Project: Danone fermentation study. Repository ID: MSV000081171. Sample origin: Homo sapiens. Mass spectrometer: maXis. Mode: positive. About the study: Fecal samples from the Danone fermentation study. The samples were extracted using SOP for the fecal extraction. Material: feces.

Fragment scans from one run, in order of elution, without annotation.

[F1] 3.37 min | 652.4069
337.1049   100, 338.1071   23, 412.3235   14, 273.2220   10, 472.3392   7, 443.3176   7

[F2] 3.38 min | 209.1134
209.1148   100, 149.0586   29, 133.0985   16, 194.0712   15, 191.0737   13, 121.1032   10, 153.0888   10, 161.0397   10, 128.0480   9, 167.0020   8, 99.0407   7, 189.0064   7, 164.0596   7, 111.0801   6, 149.1386   6, 140.9875   6, 150.0565   6, 163.1107   6

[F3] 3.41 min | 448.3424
448.3447   100, 430.3318   60, 431.3344   18, 273.2201   15, 161.1345   10, 428.3171   7, 255.2114   6, 445.7552   5, 383.2881   3, 446.2445   3, 100.0738   3

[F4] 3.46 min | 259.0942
259.0919   100, 221.1532   12, 125.0981   11, 246.0880   11, 144.0989   9, 252.9542   8, 208.1034   8, 235.0935   8, 121.1035   7, 160.9871   7, 203.0505   6, 223.1302   6, 187.1083   5, 171.0857   5

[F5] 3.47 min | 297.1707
126.0905   100, 297.1710   53, 211.1217   30, 285.1558   21, 83.0850   19, 124.0768   18, 225.1411   16, 269.1260   14, 283.1476   13, 125.0828   12, 267.1548   12, 136.0792   10, 164.0703   8, 127.0965   8, 212.1301   8, 210.1144   7, 105.0356   6, 295.1530   6

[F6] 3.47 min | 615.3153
615.3104   100, 365.1461   32, 89.0607   25, 133.0884   25, 202.0873   24, 337.1053   23, 491.2344   21, 613.2961   17, 325.1516   16, 612.3327   15, 490.2354   14, 303.1211   13, 177.1099   13, 366.1564   12, 210.1149   10, 232.1274   10, 367.1607   10, 593.3243   9

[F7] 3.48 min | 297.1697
126.0917   100, 297.1669   79, 285.1607   41, 124.0764   28, 211.1265   25, 125.0855   24, 269.1279   20, 83.0827   18, 110.0615   17, 180.0991   16, 198.1168   16, 279.1559   15, 267.1640   14, 212.1309   13, 295.1859   13, 164.0773   12, 270.1389   12, 271.1410   12

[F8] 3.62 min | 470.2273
345.1449   100, 468.2968   11, 346.1453   10, 189.1092   10, 451.2975   10, 433.1944   9, 468.2444   9, 166.0819   9, 285.1602   9, 211.1003   9, 235.0757   9, 275.1791   9, 259.0855   8, 433.2580   8, 467.2413   8, 265.1012   8, 138.0536   8, 221.1331   8

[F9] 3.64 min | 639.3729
593.3345   100, 639.3660   75, 468.2513   43, 594.3339   41, 637.2429   23, 466.2399   22, 365.1421   22, 323.1462   21, 344.1659   19, 637.3576   19, 343.1689   17, 591.3213   16, 469.2626   14, 302.1566   14, 379.3347   14, 414.1642   13, 556.7921   13, 525.1514   13

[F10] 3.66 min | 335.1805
335.1818   100, 333.1836   16, 150.0618   9, 149.0606   8, 252.1200   5, 138.0558   5, 237.1251   5, 276.1592   5, 196.8976   4, 232.1375   4, 326.6820   4, 265.1133   4, 319.6889   4, 123.0508   4, 149.0431   4, 333.1412   3, 311.1334   3, 229.0842   3

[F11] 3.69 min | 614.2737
337.1031   100, 335.1856   39, 338.1058   20, 300.1584   16, 612.3200   10, 301.1633   8, 611.3445   8, 365.1395   7, 297.1233   6, 302.1584   6, 337.1574   6, 331.1281   6, 395.1412   6, 185.1363   5, 210.0680   5, 399.1098   5, 226.1447   5, 273.2206   5

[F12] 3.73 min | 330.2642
149.0588   100, 144.1391   99, 330.2662   59, 295.2249   24, 145.1425   21, 150.0646   14, 130.1245   12, 209.1227   12, 295.1925   11, 127.1117   8, 322.1417   7, 109.0996   7, 189.1095   7, 277.2128   7, 291.1155   6, 113.0969   6, 202.1661   6, 231.9477   6
